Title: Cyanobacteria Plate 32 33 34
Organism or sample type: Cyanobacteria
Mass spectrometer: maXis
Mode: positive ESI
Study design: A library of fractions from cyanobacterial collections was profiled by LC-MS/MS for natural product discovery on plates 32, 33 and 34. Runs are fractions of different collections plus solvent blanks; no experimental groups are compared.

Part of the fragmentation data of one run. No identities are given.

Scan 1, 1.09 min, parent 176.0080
mass/charge  rel_int
148.0036  115
147.0042  240
146.0071  949
137.0019  425
125.0107  460
117.0037  169
116.0045  1000
108.9944  178
108.0035  120
106.9996  306
101.0040  81
97.9952  242

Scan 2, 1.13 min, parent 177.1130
mass/charge  rel_int
177.1105  77
148.0023  102
147.0079  97
146.0076  393
137.0012  225
125.0081  274
118.0041  108
117.0033  119
116.0051  1000
107.9998  128
106.9998  436
101.0024  324
97.9950  208

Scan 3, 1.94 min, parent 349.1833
mass/charge  rel_int
349.1832  1000
233.0475  55

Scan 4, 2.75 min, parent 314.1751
mass/charge  rel_int
314.1735  1000
298.1791  175
296.1621  105
216.0933  107
209.1165  98
165.0875  146
163.1349  126
158.0964  95
150.0925  99
149.0635  143
137.0957  97
134.0966  130
120.0803  121
119.0850  140

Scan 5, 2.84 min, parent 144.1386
mass/charge  rel_int
144.1380  1000
118.0658  569
117.0569  347

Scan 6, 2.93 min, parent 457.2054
mass/charge  rel_int
457.2045  1000
455.2813  66
455.2308  66
455.1553  59
349.1818  64
289.1390  55
261.1086  120
189.0947  60
181.1159  79
175.0767  60
151.0696  72
133.1022  60
121.1018  69
109.1007  74

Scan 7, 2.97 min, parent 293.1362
mass/charge  rel_int
293.1373  1000
291.1827  65
291.1564  67
241.1187  50
227.1229  49
216.1240  50
192.0666  54
167.1050  52
151.0780  73
147.0779  102
145.1001  66
139.0720  51
109.0623  87
107.0509  50

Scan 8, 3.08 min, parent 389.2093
mass/charge  rel_int
359.2031  58
284.1532  54
283.1518  745
253.1394  44
208.1010  42
207.0988  470
178.0902  47
177.0888  1000

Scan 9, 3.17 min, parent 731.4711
mass/charge  rel_int
427.2308  110
379.2350  55
378.2341  199
377.2314  1000
360.2275  79
359.2176  53
317.2104  60

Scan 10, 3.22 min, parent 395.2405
mass/charge  rel_int
395.2394  1000
393.2236  102
284.1505  76
283.1522  97
273.1579  72
215.1391  72
203.1060  150
181.0815  68
177.0920  126
167.1064  68
163.0740  77
151.0719  70
128.0611  74
107.0847  80

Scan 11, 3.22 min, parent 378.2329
mass/charge  rel_int
378.2335  1000
376.2147  511
345.2015  714
283.2195  568
257.1279  585
243.1259  421
197.1994  412
177.0897  404
157.1050  444
147.0822  466
133.1009  517
131.0836  412
110.1025  540
109.1014  520

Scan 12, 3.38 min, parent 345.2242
mass/charge  rel_int
345.2245  1000
343.2293  35
343.1643  40
329.1894  32
283.2076  29
269.1673  42
268.1266  35
237.1314  34
172.1671  64
163.0736  31
161.1019  42
135.0804  43
133.1026  35
105.0714  30

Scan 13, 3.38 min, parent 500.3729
mass/charge  rel_int
500.3744  1000
321.1181  83
297.1899  84
275.1723  83
243.1957  140
242.1892  365
231.1431  88
215.1097  86
197.1358  84
188.0994  109
153.0924  75
149.0974  83
123.0817  91
105.0694  88

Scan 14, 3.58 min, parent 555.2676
mass/charge  rel_int
555.2666  1000
553.2729  45
439.2206  221
405.1684  44
319.1625  111
296.1749  50
288.1606  89
260.1609  80
221.0877  63
164.1069  252
164.0699  41
149.0948  64
121.0692  63
105.0701  79

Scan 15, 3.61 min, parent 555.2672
mass/charge  rel_int
555.2678  1000
439.2188  306
319.1646  80
310.1482  75
261.1418  49
199.1072  91
165.1089  50
164.1082  485
161.0948  50
133.0660  103
130.0838  50
121.0627  83

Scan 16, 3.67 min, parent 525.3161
mass/charge  rel_int
525.3158  64
523.2785  105
506.3161  55
505.3101  96
315.1560  57
289.1845  132
287.1581  130
286.1465  233
285.2188  57
285.1442  1000
284.1709  96
263.1609  259
192.0751  90
109.0987  91

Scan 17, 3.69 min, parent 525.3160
mass/charge  rel_int
523.2580  126
505.3075  85
442.1458  91
303.1550  85
289.1435  72
288.2011  101
287.1533  79
286.1469  189
285.1447  1000
284.1599  86
263.1628  157
241.1849  97
240.1730  88
159.0802  116

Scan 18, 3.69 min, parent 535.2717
mass/charge  rel_int
535.2707  920
533.2720  165
331.1164  107
327.2268  133
314.1124  240
313.1091  1000
312.1118  128
307.0663  99
296.0984  122
295.1666  101
295.0994  395
294.2059  211
293.0820  284
263.1613  267

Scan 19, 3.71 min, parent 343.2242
mass/charge  rel_int
343.2253  203
341.2137  40
264.1649  271
263.1618  1000

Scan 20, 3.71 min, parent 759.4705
mass/charge  rel_int
521.2993  110
521.2453  51
520.3016  374
519.2972  1000
442.2464  53
316.1526  42
315.1990  44
315.1482  644
298.1404  59
297.1375  460
279.1280  211

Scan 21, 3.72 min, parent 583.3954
mass/charge  rel_int
345.2393  105
344.2253  140
343.2247  515
342.2195  42
264.1637  169
263.1610  1000

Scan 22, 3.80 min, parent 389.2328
mass/charge  rel_int
389.2327  278
387.2257  103
371.2144  70
311.1802  92
269.1920  243
227.1473  77
199.1120  86
188.1165  188
187.1119  1000
177.0847  116
173.0966  84
167.0342  70
145.1015  81
131.0832  90

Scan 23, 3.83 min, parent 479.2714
mass/charge  rel_int
479.2721  383
399.2048  43
359.2016  52
330.1967  44
329.1935  198
291.1720  80
284.1536  62
283.1517  255
253.1411  177
207.0996  238
193.1185  56
191.1058  46
178.0887  64
177.0883  1000

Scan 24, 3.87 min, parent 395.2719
mass/charge  rel_int
395.2729  1000
309.2488  51
284.2220  113
283.2573  38
283.2198  459
252.1752  50
198.2027  106
197.2002  353
185.1339  35
181.1033  32
169.1058  37
167.0869  34
114.0637  33
113.0595  317

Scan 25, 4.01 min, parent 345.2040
mass/charge  rel_int
345.2045  201
308.2317  41
307.2253  101
289.2155  61
266.1806  176
265.1772  1000
165.1261  44

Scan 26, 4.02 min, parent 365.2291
mass/charge  rel_int
365.2302  1000
363.2130  131
345.1975  28
317.1582  76
251.1261  88
143.0866  27
122.0642  24
121.0699  39

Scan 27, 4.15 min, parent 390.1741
mass/charge  rel_int
390.1765  1000
388.2564  118
387.2607  82
344.1915  50
285.0972  53
217.0498  138
215.1243  72
187.1075  52
173.0762  84
149.0235  71
133.0980  76
117.0705  55
116.0514  75

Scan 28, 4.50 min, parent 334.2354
mass/charge  rel_int
334.2337  95
332.2215  93
319.2928  79
319.2278  441
291.2317  91
277.2105  85
274.1763  131
257.1699  183
256.1670  1000
221.1911  77
206.1169  175
178.1578  111
146.0989  77
121.0990  84

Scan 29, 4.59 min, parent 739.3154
mass/charge  rel_int
739.3146  1000
735.3685  17
593.2469  20
568.2473  26
567.2461  34
541.2224  21
421.1814  17
395.1685  18
369.1578  20
201.1087  22
199.0961  25
173.0835  51
163.1099  25

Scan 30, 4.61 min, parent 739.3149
mass/charge  rel_int
739.3148  1000
735.3536  16
718.3384  14
593.2543  13
567.2411  30
542.2349  12
541.2252  27
395.1665  17
369.1905  15
369.1531  15
367.1415  24
173.0797  14
111.0435  17
107.0868  19

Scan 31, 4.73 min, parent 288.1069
mass/charge  rel_int
288.1083  816
183.1176  310
171.1138  306
157.0982  339
152.9438  535
147.1209  294
140.1432  800
139.1351  1000
137.0947  314
128.0594  314
117.0709  469
115.9877  278
96.0800  535
91.0562  408

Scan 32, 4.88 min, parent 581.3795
mass/charge  rel_int
562.3792  44
331.1885  73
316.2217  65
315.1912  159
314.1779  229
313.1758  1000
293.1966  56
292.1975  61
291.1924  220

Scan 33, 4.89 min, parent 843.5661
mass/charge  rel_int
577.3676  70
576.3659  310
575.3632  1000
344.1834  43
343.1797  365
326.1726  58
325.1686  332
307.1593  137

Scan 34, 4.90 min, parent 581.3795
mass/charge  rel_int
561.3775  60
331.1812  40
317.1696  60
315.1846  77
314.1777  298
313.1747  1000
311.1153  46
292.1979  53
291.1940  180
269.2054  51
155.1059  80

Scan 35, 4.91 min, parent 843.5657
mass/charge  rel_int
577.3675  60
576.3663  268
575.3638  1000
344.1828  49
343.1800  315
326.1713  51
325.1695  288
307.1581  120

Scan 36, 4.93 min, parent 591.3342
mass/charge  rel_int
591.3344  777
589.3374  101
575.3500  54
344.1402  49
343.1400  63
342.1462  214
341.1415  1000
339.1364  118
325.1310  61
324.1333  58
323.1313  300
321.1181  117
199.1085  57
194.0722  57

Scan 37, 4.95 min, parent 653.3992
mass/charge  rel_int
575.3598  330
393.2837  500
387.2534  259
386.2039  230
385.1949  1000
364.2169  215
363.2137  271
343.1829  351
327.2295  212
325.1673  530
307.1584  192
292.1909  166
291.1948  196
286.1399  190

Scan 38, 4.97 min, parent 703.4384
mass/charge  rel_int
436.2832  127
366.2404  61
364.2162  164
363.2150  1000
360.2248  56
359.2192  253

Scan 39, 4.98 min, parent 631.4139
mass/charge  rel_int
377.2432  86
364.2177  278
363.2147  1000
360.2229  51
264.1596  574
151.0755  368

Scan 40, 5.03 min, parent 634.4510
mass/charge  rel_int
504.3384  47
378.2446  40
377.2444  125
364.2168  61
363.2134  116
265.1619  204
264.1596  1000
152.0793  71
151.0753  667

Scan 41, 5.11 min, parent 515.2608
mass/charge  rel_int
515.2621  1000
316.1277  108
208.1146  105
207.1122  375
182.0826  189
181.0953  81
164.0711  118
163.0860  213
136.0721  55
136.0379  140

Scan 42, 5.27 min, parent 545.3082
mass/charge  rel_int
545.3078  1000
434.2747  84
363.2095  88
292.1662  77
278.1502  68
253.1796  98
236.1483  140
235.1434  481
223.1149  65
214.1472  118
182.0793  235
166.0815  85
164.0723  109
133.1061  66

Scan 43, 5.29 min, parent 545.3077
mass/charge  rel_int
545.3066  1000
543.3225  93
421.2724  65
318.2355  61
292.1672  104
290.1871  60
279.1508  66
278.1445  83
264.1344  72
235.1438  322
182.0795  197
164.0697  107
145.1037  101
127.1227  96

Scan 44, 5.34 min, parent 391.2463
mass/charge  rel_int
391.2455  1000
325.1643  160
280.2672  117
277.1436  71
245.2278  61
227.1402  54
173.1331  79
149.0244  105
119.0856  138

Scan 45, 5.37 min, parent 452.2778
mass/charge  rel_int
452.2777  411
434.2658  163
373.1691  223
313.1664  97
299.1521  109
295.1543  102
281.1458  154
269.1408  87
235.1137  117
234.1106  1000
208.0949  91
194.0780  117
179.0928  207
178.0809  89

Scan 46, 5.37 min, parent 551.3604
mass/charge  rel_int
551.3625  1000
331.1786  228
314.1749  123
313.1682  588
299.1528  181
295.1587  351
293.2018  112
292.1961  232
291.1925  352
282.1467  72
281.1420  413
280.1983  84
279.1928  213
263.1317  140

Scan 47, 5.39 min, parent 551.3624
mass/charge  rel_int
551.3629  1000
331.1794  265
314.1720  150
313.1687  689
299.1531  227
296.1625  73
295.1574  282
292.1965  227
291.1929  256
282.1445  135
281.1423  309
280.1962  75
279.1938  174
263.1323  278

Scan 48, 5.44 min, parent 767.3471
mass/charge  rel_int
767.3474  1000
765.4223  32
746.3725  25
453.2784  38
452.2749  87
395.1851  33
339.1848  32
336.2484  36
291.1930  54
234.1082  30
227.1293  31
206.1175  38

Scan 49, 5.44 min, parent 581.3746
mass/charge  rel_int
581.3664  1000
579.4315  21
579.3288  58
566.4279  14
341.1406  38
323.1274  21
317.2066  18
315.1923  43
314.1805  38
313.1733  303
305.1847  16
303.1427  15
291.1931  42
243.1178  20

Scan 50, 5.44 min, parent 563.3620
mass/charge  rel_int
563.3578  260
343.1774  250
325.1684  340
313.1719  64
308.1687  75
307.1576  133
297.1230  135
294.2036  89
293.2033  232
292.1980  673
291.1930  1000
279.1955  99
227.1792  87
199.1781  64

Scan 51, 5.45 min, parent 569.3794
mass/charge  rel_int
567.3326  135
537.3167  62
454.3494  65
340.2619  56
329.1414  55
315.1880  113
314.1796  193
313.1759  1000
302.1801  153
301.1758  445
298.1110  68
291.1955  163
279.2015  86
279.0984  92

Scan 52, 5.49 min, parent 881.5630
mass/charge  rel_int
453.3547  79
453.2776  216
452.3783  46
452.2758  1000
435.2669  58
434.2716  77
420.2510  51
355.1633  43
343.1826  63
276.1628  45
235.1131  103
234.1098  366
166.0831  76

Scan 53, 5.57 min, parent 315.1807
mass/charge  rel_int
282.1163  555
280.1212  584
225.1661  485
207.1130  569
183.0994  1000
169.1022  584
165.0909  371
153.0611  346
143.0866  490
142.0788  535
141.0712  564
117.0709  371
115.0558  317

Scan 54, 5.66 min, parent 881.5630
mass/charge  rel_int
454.2826  69
453.2819  315
452.2759  1000
279.1711  60
180.0961  93
179.0913  749
164.0705  109

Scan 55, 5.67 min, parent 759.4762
mass/charge  rel_int
422.2368  76
421.2339  346
362.2386  263
361.2354  1000
321.1409  84

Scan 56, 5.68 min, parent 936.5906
mass/charge  rel_int
600.3515  59
599.3477  253
598.3463  1000
362.2361  55
361.2355  272

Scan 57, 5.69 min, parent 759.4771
mass/charge  rel_int
422.2371  115
421.2318  411
362.2384  255
361.2354  1000
321.1444  47

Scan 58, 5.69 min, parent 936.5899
mass/charge  rel_int
601.3630  54
600.3551  69
599.3467  393
598.3453  1000
362.2393  83
361.2349  307

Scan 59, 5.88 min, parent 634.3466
mass/charge  rel_int
634.3450  1000
512.2371  49
369.1756  316
365.2068  58
362.2375  54
361.2348  124
337.1087  62
327.1379  47
317.2069  62
288.1569  161
280.1332  77
258.1510  51
231.1627  48
156.0748  56

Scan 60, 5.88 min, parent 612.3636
mass/charge  rel_int
361.2316  62
356.2276  51
355.2240  236
343.2344  48
317.2080  86
259.1533  270
258.1490  1000
248.1669  59
220.1692  56
216.1005  87
215.0933  73
121.1017  42

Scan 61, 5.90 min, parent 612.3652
mass/charge  rel_int
361.2365  43
356.2200  43
355.2254  188
317.2131  40
291.1895  41
259.1521  133
258.1501  1000
216.1004  54
215.0939  61

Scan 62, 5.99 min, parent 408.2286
mass/charge  rel_int
408.2284  1000
406.2655  191
405.2611  175
393.2419  29
331.1784  30
293.1415  30
117.0715  27

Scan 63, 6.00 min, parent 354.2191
mass/charge  rel_int
352.2558  59
324.6837  81
279.1935  413
233.1861  80
228.1340  160
227.1285  1000
209.1156  86
166.0933  90
165.0903  196
160.1195  72
121.0663  217

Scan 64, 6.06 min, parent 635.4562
mass/charge  rel_int
617.4232  87
379.2610  262
369.1824  216
361.2370  161
339.1906  114
338.2134  121
337.2027  208
319.1995  110
267.1786  330
266.1753  1000
264.1592  84
154.0954  126
153.0909  812
111.0796  91

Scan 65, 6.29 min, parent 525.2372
mass/charge  rel_int
279.2321  42
206.1256  124
205.1232  1000
187.1139  61
172.1316  51
172.1005  62
163.0753  153
159.0822  48
147.0814  94
145.0648  41
144.0903  87
132.0575  49

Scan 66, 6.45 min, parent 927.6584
mass/charge  rel_int
633.4306  125
632.4264  487
631.4246  1000
371.2107  224
354.2041  80
353.2002  391
341.2068  98
336.1916  65
335.1888  131

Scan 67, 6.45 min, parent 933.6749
mass/charge  rel_int
638.4441  99
637.4404  265
343.2123  58
342.2103  203
341.2081  1000

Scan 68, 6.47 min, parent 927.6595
mass/charge  rel_int
633.4285  108
632.4279  489
631.4211  1000
552.3717  69
385.2940  76
372.2191  55
371.2111  263
354.2059  177
353.1981  410
341.2196  127
335.1888  121

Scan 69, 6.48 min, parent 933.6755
mass/charge  rel_int
638.5302  55
638.4429  213
637.4396  400
637.3461  43
633.4284  52
632.4330  60
371.2052  41
342.2072  396
341.2676  64
341.2061  1000
339.1810  69

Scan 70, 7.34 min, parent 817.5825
mass/charge  rel_int
422.2929  54
421.2919  173
420.3536  109
420.2864  1000

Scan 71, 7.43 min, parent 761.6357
mass/charge  rel_int
393.3172  265
392.3127  1000
374.3001  94
262.1769  201
250.1762  62
236.1635  75
221.1760  84
192.1348  54

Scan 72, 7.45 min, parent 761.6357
mass/charge  rel_int
393.3157  326
392.3135  1000
374.3023  89
263.1809  126
262.1783  808

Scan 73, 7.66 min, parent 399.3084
mass/charge  rel_int
399.3084  1000
321.2317  35
296.2935  119
217.1103  39

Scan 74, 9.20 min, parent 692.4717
mass/charge  rel_int
692.4725  1000
266.1697  49
202.1738  46
201.1674  46
200.1645  131
156.1362  31

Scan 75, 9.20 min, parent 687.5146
mass/charge  rel_int
687.5153  167
671.4849  119
670.4897  145
201.1689  149
200.1645  1000
156.1379  69
144.1011  48

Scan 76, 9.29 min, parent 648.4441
mass/charge  rel_int
648.4453  1000
475.3037  37
201.1665  73

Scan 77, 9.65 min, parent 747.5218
mass/charge  rel_int
233.1908  54
218.1457  72
217.1420  140
216.1425  1000

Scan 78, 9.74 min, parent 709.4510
mass/charge  rel_int
709.4500  1000
648.4500  55
521.3343  85
520.3292  165
519.3289  493
495.3267  52
494.3128  325
493.3143  496
382.2398  48
219.1438  64
218.1392  205
217.1435  139
216.1417  140
162.0863  44

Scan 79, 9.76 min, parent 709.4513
mass/charge  rel_int
709.4489  1000
643.4798  82
521.3383  87
520.3383  177
519.3286  539
494.3163  382
493.3171  810
219.1441  118
218.1419  193
217.1467  147
216.1397  97

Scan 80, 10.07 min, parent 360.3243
mass/charge  rel_int
360.3243  1000
105.0710  47

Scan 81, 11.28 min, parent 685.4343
mass/charge  rel_int
685.4318  1000

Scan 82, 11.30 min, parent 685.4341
mass/charge  rel_int
685.4338  1000
665.4583  36

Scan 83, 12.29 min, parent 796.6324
mass/charge  rel_int
796.6302  519
310.2823  306
309.2796  1000
278.2182  41
277.2134  106
233.1926  66
158.9662  80
147.0778  43
